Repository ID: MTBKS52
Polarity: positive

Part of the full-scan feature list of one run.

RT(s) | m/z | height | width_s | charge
987 | 732.654 | 2.2e1 | 7 | -
987 | 143.966 | 2.0e1 | 5 | -
987 | 615.100 | 7.7e1 | 12 | -
987 | 650.605 | 6.3e1 | 5 | -
987 | 609.566 | 5.1e1 | 4 | -
987 | 749.477 | 4.8e1 | 5 | -
987 | 601.499 | 4.6e1 | 6 | -
987 | 595.561 | 3.9e1 | 5 | -
987 | 716.641 | 3.4e1 | 8 | -
987 | 512.481 | 3.2e1 | 4 | 1
987 | 547.457 | 2.2e1 | 11 | -
988 | 576.511 | 6.0e1 | 9 | -
988 | 674.599 | 4.5e1 | 8 | -
988 | 649.588 | 3.7e1 | 4 | -
988 | 496.451 | 3.0e1 | 5 | -
988 | 182.190 | 2.8e1 | 17 | -
988 | 103.963 | 2.2e1 | 15 | -
988 | 598.592 | 2.1e1 | 6 | -
988 | 604.538 | 7.0e1 | 3 | -
988 | 603.512 | 3.5e1 | 8 | -
988 | 537.468 | 3.0e1 | 4 | -
988 | 563.507 | 2.8e1 | 5 | -
988 | 661.573 | 2.8e1 | 4 | -
988 | 472.452 | 1.6e1 | 6 | -
989 | 592.532 | 8.3e1 | 4 | -
989 | 620.555 | 7.7e1 | 5 | -
989 | 648.598 | 6.5e1 | 12 | -
989 | 602.523 | 5.4e1 | 11 | -
989 | 574.488 | 4.0e1 | 7 | -
989 | 140.999 | 2.1e1 | 5 | -
989 | 552.508 | 7.6e1 | 20 | -
989 | 618.550 | 6.9e1 | 6 | -
989 | 676.617 | 5.1e1 | 7 | -
989 | 273.162 | 4.1e1 | 7 | -
989 | 143.960 | 2.2e1 | 6 | -
989 | 443.310 | 1.7e1 | 4 | -
989 | 495.439 | 1.5e1 | 5 | -
990 | 668.576 | 2.8e1 | 5 | -
990 | 539.500 | 2.8e1 | 6 | -
990 | 667.650 | 2.4e1 | 4 | -
990 | 383.255 | 1.5e1 | 5 | -
990 | 622.571 | 6.1e1 | 3 | -
990 | 652.614 | 4.6e1 | 12 | -
990 | 563.496 | 3.7e1 | 7 | -
990 | 146.983 | 3.5e1 | 10 | -
990 | 556.544 | 3.1e1 | 7 | -
990 | 691.635 | 2.3e1 | 5 | -
990 | 184.982 | 2.0e1 | 9 | -
990 | 250.172 | 1.8e1 | 3 | -
990 | 521.458 | 1.6e1 | 5 | -
991 | 676.626 | 5.1e1 | 7 | -
991 | 674.614 | 4.2e1 | 6 | -
991 | 229.133 | 4.0e1 | 11 | -
991 | 714.633 | 3.2e1 | 21 | -
991 | 725.637 | 1.5e1 | 3 | -
991 | 616.532 | 4.9e1 | 7 | -
991 | 626.583 | 3.6e1 | 4 | -
991 | 643.550 | 3.0e1 | 6 | -
991 | 535.457 | 2.8e1 | 8 | -
991 | 670.579 | 2.8e1 | 4 | -
991 | 598.579 | 2.3e1 | 5 | -
992 | 144.985 | 6.8e1 | 19 | -
992 | 604.531 | 5.9e1 | 6 | -
992 | 534.464 | 4.1e1 | 16 | -
992 | 589.495 | 3.2e1 | 4 | -
992 | 639.609 | 2.2e1 | 8 | -
992 | 592.543 | 7.8e1 | 5 | -
992 | 650.617 | 5.2e1 | 4 | -
992 | 562.500 | 5.2e1 | 9 | -
992 | 624.596 | 4.9e1 | 4 | -
992 | 524.481 | 4.8e1 | 6 | -
992 | 609.568 | 3.8e1 | 2 | -
992 | 663.610 | 3.8e1 | 7 | -
992 | 603.521 | 3.5e1 | 5 | -
993 | 226.944 | 3.5e1 | 6 | -
993 | 617.425 | 5.1e1 | 4 | -
993 | 601.494 | 3.7e1 | 5 | -
993 | 546.463 | 3.0e1 | 8 | -
993 | 711.630 | 1.5e1 | 4 | -
994 | 644.558 | 5.0e1 | 6 | -
994 | 567.534 | 4.6e1 | 5 | -
994 | 690.633 | 4.2e1 | 9 | -
994 | 586.488 | 2.8e1 | 3 | -
994 | 570.445 | 2.0e1 | 5 | -
994 | 600.499 | 3.0e1 | 5 | -
994 | 547.461 | 2.1e1 | 3 | -
995 | 621.567 | 5.1e1 | 18 | -
996 | 538.490 | 5.2e1 | 4 | -
996 | 542.526 | 3.3e1 | 8 | -
996 | 645.570 | 3.1e1 | 6 | -
996 | 670.584 | 3.0e1 | 4 | -
996 | 661.591 | 2.6e1 | 6 | -
996 | 673.595 | 2.2e1 | 4 | -
996 | 632.566 | 6.5e1 | 13 | 1
996 | 616.529 | 5.0e1 | 6 | -
996 | 577.506 | 4.4e1 | 11 | -
996 | 507.430 | 2.2e1 | 5 | -
996 | 519.431 | 1.8e1 | 8 | -
996 | 492.424 | 1.7e1 | 4 | -
997 | 630.548 | 5.1e1 | 9 | -
997 | 658.572 | 4.9e1 | 9 | -
997 | 609.556 | 3.6e1 | 5 | -
997 | 647.584 | 3.5e1 | 11 | -
997 | 597.574 | 3.1e1 | 8 | -
997 | 549.473 | 3.1e1 | 5 | -
997 | 592.538 | 7.6e1 | 5 | -
997 | 566.525 | 7.3e1 | 21 | -
997 | 538.498 | 5.0e1 | 7 | -
997 | 526.496 | 4.3e1 | 7 | -
997 | 226.948 | 3.7e1 | 3 | -
997 | 672.605 | 2.9e1 | 3 | -
997 | 730.655 | 2.7e1 | 8 | -
997 | 146.986 | 2.7e1 | 3 | -
997 | 182.187 | 2.3e1 | 3 | -
998 | 664.616 | 6.2e1 | 7 | -
998 | 441.294 | 5.1e1 | 5 | -
998 | 704.641 | 4.5e1 | 5 | -
998 | 569.538 | 3.1e1 | 2 | -
998 | 430.880 | 2.1e1 | 4 | -
998 | 524.486 | 3.6e1 | 7 | -
998 | 603.518 | 3.3e1 | 3 | -
998 | 523.461 | 2.0e1 | 9 | -
998 | 543.435 | 1.5e1 | 7 | -
999 | 596.567 | 7.1e1 | 8 | -
999 | 576.505 | 5.6e1 | 4 | -
999 | 605.534 | 4.5e1 | 6 | -
999 | 553.510 | 3.8e1 | 4 | -
999 | 708.665 | 3.1e1 | 4 | -
999 | 129.991 | 2.8e1 | 19 | -
999 | 691.636 | 2.7e1 | 5 | -
999 | 667.645 | 1.8e1 | 3 | -
999 | 186.147 | 1.7e1 | 7 | -
999 | 279.151 | 7.6e1 | 3 | -
999 | 167.034 | 5.2e1 | 3 | -
999 | 510.460 | 3.0e1 | 4 | -
999 | 649.605 | 2.9e1 | 7 | -
999 | 511.471 | 2.2e1 | 4 | -
999 | 419.301 | 2.1e1 | 3 | -
999 | 611.136 | 1.9e1 | 6 | -
999 | 701.629 | 1.8e1 | 5 | -
1000 | 593.538 | 4.8e1 | 4 | -
1000 | 436.327 | 4.2e1 | 4 | -
1000 | 560.479 | 3.2e1 | 6 | -
1000 | 512.484 | 3.2e1 | 12 | -
1000 | 622.580 | 8.1e1 | 14 | -
1000 | 601.510 | 3.0e1 | 9 | -
1000 | 587.474 | 2.5e1 | 10 | -
1000 | 598.585 | 2.3e1 | 7 | -
1000 | 720.680 | 2.2e1 | 5 | -
1001 | 783.521 | 6.2e1 | 3 | -
1001 | 536.475 | 4.2e1 | 4 | -
1001 | 526.503 | 3.2e1 | 5 | -
1001 | 514.490 | 2.2e1 | 4 | -
1001 | 487.340 | 2.0e1 | 4 | -
1001 | 632.555 | 6.4e1 | 3 | -
1001 | 674.607 | 4.4e1 | 5 | -
1001 | 548.477 | 4.4e1 | 5 | -
1001 | 546.453 | 3.2e1 | 6 | -
1001 | 395.292 | 2.0e1 | 5 | -
1001 | 443.317 | 1.5e1 | 3 | -
1002 | 265.958 | 5.2e1 | 11 | -
1002 | 600.502 | 3.1e1 | 7 | -
1002 | 584.571 | 2.6e1 | 3 | -
1002 | 716.656 | 2.1e1 | 4 | -
1002 | 594.543 | 6.8e1 | 4 | -
1002 | 595.557 | 4.8e1 | 15 | -
1002 | 586.488 | 2.9e1 | 6 | -
1002 | 527.497 | 1.6e1 | 5 | -
1002 | 754.650 | 1.5e1 | 4 | -
1003 | 604.534 | 7.1e1 | 13 | -
1003 | 576.516 | 5.1e1 | 4 | -
1003 | 710.639 | 2.1e1 | 4 | -
1003 | 597.464 | 1.8e1 | 5 | -
1003 | 331.184 | 1.7e1 | 5 | -
1003 | 596.557 | 6.3e1 | 6 | -
1003 | 567.528 | 3.9e1 | 7 | -
1003 | 229.130 | 3.7e1 | 3 | -
1003 | 510.465 | 3.3e1 | 9 | -
1003 | 542.514 | 3.1e1 | 4 | -
1003 | 730.644 | 2.4e1 | 3 | -
1003 | 698.603 | 2.2e1 | 3 | -
1004 | 628.533 | 4.2e1 | 19 | -
1004 | 633.560 | 3.6e1 | 6 | -
1004 | 670.573 | 3.1e1 | 8 | -
1004 | 623.581 | 3.0e1 | 6 | -
1004 | 686.601 | 2.7e1 | 4 | -
1004 | 760.695 | 1.6e1 | 3 | -
1004 | 568.531 | 6.9e1 | 5 | -
1004 | 636.592 | 6.7e1 | 6 | -
1004 | 690.636 | 3.6e1 | 4 | -
1004 | 656.562 | 3.5e1 | 5 | -
1004 | 561.479 | 2.8e1 | 6 | -
1004 | 657.562 | 2.6e1 | 13 | -
1004 | 496.458 | 2.1e1 | 9 | -
1004 | 430.898 | 2.0e1 | 7 | -
1005 | 554.526 | 6.7e1 | 10 | -
1005 | 610.587 | 5.7e1 | 13 | -
1005 | 638.599 | 5.5e1 | 7 | -
1005 | 660.595 | 5.1e1 | 10 | -
1005 | 591.518 | 4.5e1 | 11 | -
1005 | 562.494 | 4.2e1 | 4 | -
1005 | 649.589 | 3.3e1 | 8 | -
1005 | 693.621 | 2.7e1 | 5 | -
1005 | 718.676 | 2.1e1 | 6 | -
1005 | 740.642 | 1.5e1 | 2 | -
1005 | 606.553 | 8.3e1 | 14 | -
1005 | 226.951 | 4.8e1 | 10 | -
1005 | 579.514 | 4.1e1 | 4 | -
1005 | 581.533 | 3.8e1 | 5 | -
1005 | 565.512 | 3.5e1 | 14 | -
1005 | 559.462 | 2.5e1 | 9 | -
1005 | 102.097 | 2.2e1 | 6 | -
1006 | 548.486 | 4.1e1 | 5 | -
1006 | 654.553 | 2.9e1 | 7 | -
1006 | 520.460 | 2.8e1 | 13 | -
1006 | 547.460 | 2.7e1 | 11 | -
1006 | 217.101 | 1.8e1 | 3 | -
1006 | 552.500 | 5.6e1 | 5 | -
1006 | 589.508 | 3.3e1 | 8 | -
1006 | 684.585 | 3.0e1 | 7 | -
1006 | 584.545 | 1.9e1 | 4 | -
1006 | 559.359 | 1.9e1 | 7 | -
1006 | 186.147 | 1.8e1 | 6 | -
1007 | 592.541 | 7.7e1 | 8 | -
1007 | 646.582 | 6.8e1 | 19 | -
1007 | 565.157 | 6.4e1 | 4 | 1
1007 | 632.564 | 6.3e1 | 7 | -
1007 | 658.584 | 4.5e1 | 8 | -
1007 | 645.537 | 3.2e1 | 5 | -
1007 | 643.539 | 2.9e1 | 5 | -
1007 | 229.135 | 2.7e1 | 5 | -
1007 | 553.143 | 2.5e1 | 4 | -
1007 | 564.160 | 7.8e1 | 5 | -
1007 | 618.550 | 7.5e1 | 22 | -
1007 | 557.058 | 7.3e1 | 6 | -
1007 | 574.494 | 4.4e1 | 5 | -
1007 | 559.055 | 3.4e1 | 4 | -
1007 | 250.169 | 1.5e1 | 4 | -
1008 | 414.248 | 6.7e1 | 10 | -
1008 | 552.147 | 6.2e1 | 2 | -
1008 | 593.536 | 5.1e1 | 4 | -
1008 | 687.578 | 3.5e1 | 4 | -
1008 | 512.486 | 3.0e1 | 4 | -
1008 | 655.563 | 2.4e1 | 4 | -
1008 | 546.080 | 2.3e1 | 5 | -
1008 | 622.569 | 7.8e1 | 5 | -
1008 | 538.486 | 6.3e1 | 5 | -
1008 | 520.117 | 5.7e1 | 4 | -
1008 | 576.506 | 5.6e1 | 4 | -
1008 | 624.593 | 5.1e1 | 8 | -
1008 | 521.102 | 4.7e1 | 5 | -
1008 | 607.544 | 4.2e1 | 4 | -
1008 | 526.496 | 3.9e1 | 5 | -
1008 | 603.511 | 3.7e1 | 5 | -
1008 | 621.396 | 3.6e1 | 7 | 1
1008 | 542.523 | 3.5e1 | 7 | 1
1008 | 715.611 | 2.7e1 | 3 | -
1008 | 392.268 | 2.1e1 | 8 | -
1008 | 703.563 | 2.0e1 | 5 | -
1009 | 739.430 | 5.4e1 | 2 | -
1009 | 551.486 | 3.4e1 | 4 | -
1009 | 535.466 | 2.9e1 | 3 | -
1009 | 482.423 | 2.3e1 | 8 | -
1009 | 111.023 | 2.1e1 | 9 | -
1009 | 641.510 | 1.9e1 | 4 | -
1009 | 616.534 | 5.8e1 | 13 | -
1009 | 550.500 | 5.8e1 | 7 | -
1009 | 441.276 | 4.8e1 | 7 | -
1009 | 567.535 | 3.6e1 | 4 | -
1009 | 651.606 | 3.5e1 | 5 | -
1009 | 742.646 | 2.1e1 | 8 | -
1009 | 821.472 | 1.7e1 | 4 | -
1010 | 666.631 | 4.3e1 | 6 | -
1010 | 537.483 | 3.0e1 | 9 | -
1010 | 561.486 | 2.6e1 | 4 | -
1010 | 596.567 | 7.0e1 | 15 | -
1010 | 578.530 | 6.7e1 | 5 | -
1010 | 569.544 | 3.0e1 | 8 | -
1010 | 215.124 | 2.9e1 | 13 | -
1010 | 519.423 | 2.4e1 | 4 | -
1010 | 624.473 | 1.6e1 | 5 | -
1011 | 662.607 | 6.5e1 | 13 | -
1011 | 615.507 | 3.2e1 | 4 | -
1011 | 146.978 | 2.1e1 | 5 | -
1011 | 182.185 | 2.1e1 | 5 | -
1011 | 480.417 | 2.0e1 | 6 | -
1011 | 103.962 | 1.9e1 | 13 | -
1011 | 608.571 | 7.3e1 | 5 | -
1011 | 650.605 | 6.7e1 | 11 | -
1011 | 633.559 | 3.7e1 | 7 | -
1011 | 700.613 | 3.3e1 | 6 | -
1011 | 572.473 | 3.3e1 | 4 | -
1011 | 215.119 | 3.1e1 | 5 | -
1011 | 494.428 | 2.3e1 | 4 | -
1011 | 304.959 | 2.1e1 | 6 | -
1012 | 265.955 | 5.4e1 | 12 | -
1012 | 690.622 | 5.2e1 | 11 | -
1012 | 540.512 | 4.3e1 | 7 | -
1012 | 734.675 | 2.4e1 | 4 | -
1012 | 405.283 | 1.6e1 | 9 | -
1012 | 660.589 | 5.2e1 | 8 | -
1012 | 619.547 | 4.5e1 | 11 | -
1012 | 158.965 | 4.4e1 | 28 | -
1012 | 647.569 | 3.7e1 | 9 | -
1012 | 649.475 | 2.1e1 | 5 | -
1012 | 558.464 | 1.9e1 | 9 | -
1013 | 636.588 | 7.1e1 | 8 | -
1013 | 610.577 | 6.6e1 | 6 | -
1013 | 593.534 | 5.8e1 | 6 | -
1013 | 226.946 | 5.3e1 | 5 | -
1013 | 548.487 | 4.4e1 | 3 | -
1013 | 591.531 | 4.2e1 | 3 | -
1013 | 589.497 | 3.8e1 | 6 | -
1013 | 464.365 | 1.5e1 | 4 | -
1013 | 566.518 | 7.7e1 | 8 | -
1013 | 632.568 | 7.5e1 | 3 | -
1013 | 564.507 | 6.8e1 | 7 | -
1013 | 630.543 | 5.2e1 | 15 | -
1013 | 524.482 | 5.2e1 | 6 | -
1013 | 532.435 | 4.3e1 | 7 | 1
1013 | 672.578 | 3.8e1 | 3 | -
1013 | 563.494 | 3.2e1 | 5 | -
1013 | 659.573 | 3.0e1 | 3 | -
1013 | 494.439 | 2.7e1 | 4 | -
1013 | 469.898 | 1.6e1 | 13 | -
1014 | 617.536 | 4.1e1 | 9 | -
1014 | 601.507 | 3.1e1 | 3 | -
1014 | 573.467 | 2.7e1 | 7 | -
1014 | 612.602 | 2.2e1 | 5 | -
1014 | 530.434 | 1.9e1 | 4 | -
1014 | 664.614 | 5.4e1 | 13 | -
1014 | 674.608 | 4.8e1 | 5 | -
1014 | 273.156 | 4.4e1 | 3 | -
1014 | 577.504 | 4.2e1 | 4 | -
1014 | 427.267 | 4.2e1 | 3 | -
1014 | 642.550 | 3.7e1 | 7 | -
1014 | 575.487 | 3.4e1 | 13 | -
1014 | 102.133 | 3.1e1 | 43 | -
1014 | 512.482 | 3.1e1 | 9 | -
1014 | 670.558 | 2.9e1 | 6 | -
1014 | 102.100 | 1.5e1 | 3 | -
1015 | 582.556 | 7.9e1 | 11 | -
1015 | 634.575 | 7.8e1 | 12 | -
1015 | 592.542 | 7.6e1 | 6 | -
1015 | 581.546 | 4.2e1 | 5 | -
1015 | 684.593 | 2.6e1 | 4 | -
1015 | 561.471 | 2.4e1 | 4 | -
1015 | 689.630 | 2.2e1 | 6 | -
1015 | 401.914 | 1.6e1 | 4 | -
1015 | 620.564 | 8.4e1 | 30 | -
1015 | 634.585 | 7.5e1 | 5 | -
1015 | 604.538 | 7.4e1 | 6 | 1
1015 | 554.517 | 5.7e1 | 6 | -
1015 | 616.530 | 5.2e1 | 6 | -
1015 | 652.614 | 5.1e1 | 6 | -
1015 | 658.574 | 4.8e1 | 6 | -
1015 | 393.285 | 4.1e1 | 7 | -
1015 | 551.489 | 4.1e1 | 4 | -
1015 | 129.991 | 3.9e1 | 13 | -
1015 | 567.530 | 3.6e1 | 6 | -
1015 | 520.450 | 3.3e1 | 4 | -
1015 | 537.486 | 3.0e1 | 5 | -
1015 | 158.962 | 3.0e1 | 5 | -
1015 | 569.538 | 2.9e1 | 4 | -
1015 | 533.448 | 2.7e1 | 6 | -
1015 | 687.598 | 2.2e1 | 6 | -
1016 | 576.506 | 6.2e1 | 8 | -
1016 | 638.592 | 5.8e1 | 5 | -
1016 | 550.488 | 5.5e1 | 9 | -
1016 | 588.509 | 4.9e1 | 9 | -
1016 | 680.655 | 4.0e1 | 6 | -
1016 | 534.461 | 3.6e1 | 6 | -
1016 | 508.457 | 3.0e1 | 5 | -
1016 | 471.304 | 2.3e1 | 7 | -
1016 | 518.431 | 2.2e1 | 5 | -
1016 | 494.433 | 1.9e1 | 5 | -
1016 | 514.501 | 1.9e1 | 8 | -
1016 | 623.597 | 3.0e1 | 3 | -
1016 | 102.095 | 3.0e1 | 4 | -
1016 | 182.190 | 2.5e1 | 16 | -
1016 | 506.440 | 1.6e1 | 3 | -
1017 | 603.519 | 3.8e1 | 7 | -
1017 | 583.547 | 2.3e1 | 3 | -
1017 | 668.566 | 3.0e1 | 5 | -
1017 | 443.307 | 2.6e1 | 4 | -
1017 | 545.437 | 2.2e1 | 5 | -
1018 | 952.514 | 5.7e1 | 4 | -
1018 | 656.543 | 3.0e1 | 4 | -
1018 | 651.508 | 2.7e1 | 7 | -
1018 | 973.472 | 1.9e1 | 3 | -
1018 | 103.961 | 1.6e1 | 3 | -
1018 | 615.508 | 3.8e1 | 6 | -
1018 | 515.344 | 3.0e1 | 4 | -
1018 | 951.482 | 2.0e1 | 3 | -
1019 | 593.363 | 4.2e1 | 5 | -
1019 | 175.147 | 3.3e1 | 4 | -
1019 | 612.494 | 2.4e1 | 5 | -
1019 | 1096.436 | 1.6e1 | 4 | -
1019 | 392.296 | 7.9e1 | 3 | -
1019 | 390.276 | 4.5e1 | 3 | -
